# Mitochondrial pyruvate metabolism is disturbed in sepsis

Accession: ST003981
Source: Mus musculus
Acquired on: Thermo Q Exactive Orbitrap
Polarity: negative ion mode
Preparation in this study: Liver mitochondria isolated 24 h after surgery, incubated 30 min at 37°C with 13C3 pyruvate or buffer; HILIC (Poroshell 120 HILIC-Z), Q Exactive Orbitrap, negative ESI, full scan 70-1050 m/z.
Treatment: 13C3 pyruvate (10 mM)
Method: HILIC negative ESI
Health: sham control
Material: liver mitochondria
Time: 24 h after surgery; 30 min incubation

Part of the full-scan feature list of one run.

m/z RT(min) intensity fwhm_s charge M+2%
408.347 33.92 5.4e5 18 1 -
212.070 33.95 6.4e5 21 - -
161.045 33.96 5.6e6 8 - -
346.284 33.98 6.6e5 13 - -
819.515 34.00 1.0e6 16 1 -
141.017 34.03 8.0e6 14 - -
627.499 34.03 1.5e6 25 - -
589.470 34.04 6.7e5 20 - -
130.944 34.05 1.2e7 12 - -
594.485 34.05 5.6e5 28 1 -
687.519 34.05 5.1e5 25 - -
554.445 34.05 5.0e5 28 1 34
325.309 34.06 5.3e5 25 - -
147.030 34.06 5.0e5 5 - -
843.515 34.07 8.4e5 22 - -
579.494 34.07 8.2e5 30 1 -
628.502 34.07 6.2e5 25 1 -
588.466 34.08 1.8e6 21 - -
202.108 34.09 7.7e5 46 - -
147.030 34.10 5.2e5 8 - -
141.017 34.14 1.2e7 7 - -
212.070 34.16 5.7e5 6 - -
212.069 34.18 5.5e5 17 - -
161.045 34.19 5.8e6 10 - -
145.014 34.19 5.5e5 44 - -
578.490 34.23 2.2e6 30 - -
147.030 34.23 5.2e5 5 - -
108.996 34.28 2.5e6 54 - -
117.056 34.28 1.0e6 38 - -
130.944 34.30 1.2e7 12 - -
169.017 34.30 1.8e6 39 - -
96.960 34.30 1.1e6 37 - -
94.981 34.30 7.0e5 27 - -
174.113 34.30 5.0e5 32 - -
234.975 34.31 2.7e6 46 - -
212.070 34.35 5.4e5 11 - -
318.227 34.37 5.5e5 51 - -
155.002 34.39 1.8e6 25 - -
186.973 34.39 4.9e5 22 - -
130.944 34.40 1.1e7 18 - -
85.029 34.40 8.5e5 39 - -
147.030 34.40 4.9e5 8 - -
236.970 34.41 1.0e6 46 - -
212.070 34.41 5.8e5 19 - -
302.232 34.42 5.2e5 39 - -
172.958 34.42 5.2e5 18 - -
87.045 34.43 1.3e7 3 - -
113.022 34.45 3.8e6 31 - -
87.045 34.46 1.3e7 2 - -
87.045 34.50 1.3e7 5 - -
161.045 34.50 6.0e6 40 - -
99.006 34.50 1.4e6 25 - -
210.999 34.50 8.2e5 43 - -
171.066 34.50 5.1e5 46 - -
169.012 34.51 7.5e5 25 - -
99.009 34.53 8.5e5 88 - -
87.045 34.55 1.3e7 3 - -
181.009 34.55 2.7e6 16 1 -
183.027 34.55 6.0e5 20 - -
166.994 34.55 5.0e5 13 - -
185.043 34.56 1.1e6 25 - -
235.017 34.56 7.2e5 10 - -
157.012 34.56 5.3e5 27 - -
127.001 34.57 1.1e7 10 - -
251.050 34.57 1.4e6 18 - -
248.996 34.57 1.2e6 11 - -
246.980 34.57 9.3e5 10 - -
169.048 34.58 3.6e6 29 1 -
330.998 34.59 1.7e6 10 - -
303.003 34.59 1.5e6 8 - -
116.972 34.59 7.4e5 24 - -
317.019 34.59 7.2e5 9 - -
263.011 34.61 5.2e6 13 1 -
345.013 34.61 4.9e6 11 1 2
277.027 34.61 1.5e6 11 1 -
333.052 34.61 9.9e5 14 - -
385.006 34.61 5.7e5 9 - -
359.029 34.61 5.5e5 11 - -
127.001 34.62 1.1e7 13 1 1
209.004 34.62 2.8e6 23 1 -
485.023 34.62 9.3e5 11 1 -
413.001 34.62 7.3e5 10 - -
509.021 34.62 6.2e5 10 1 -
427.017 34.63 2.0e6 12 - -
415.056 34.64 5.9e5 14 1 -
224.023 34.65 1.6e6 22 - -
373.008 34.66 2.8e6 16 1 -
291.006 34.67 4.4e6 19 - -
306.025 34.67 2.4e6 18 - -
455.012 34.67 1.4e6 15 - -
567.027 34.67 7.9e5 12 1 -
715.037 34.67 5.5e5 12 - -
469.028 34.68 5.7e6 14 - -
127.996 34.68 5.2e5 26 - -
87.045 34.69 1.1e7 3 - -
387.024 34.70 1.3e7 16 1 -
551.032 34.70 2.1e6 14 1 5
537.016 34.70 7.0e5 14 - -
633.035 34.71 1.0e6 12 1 -
470.032 34.72 7.6e5 14 1 -
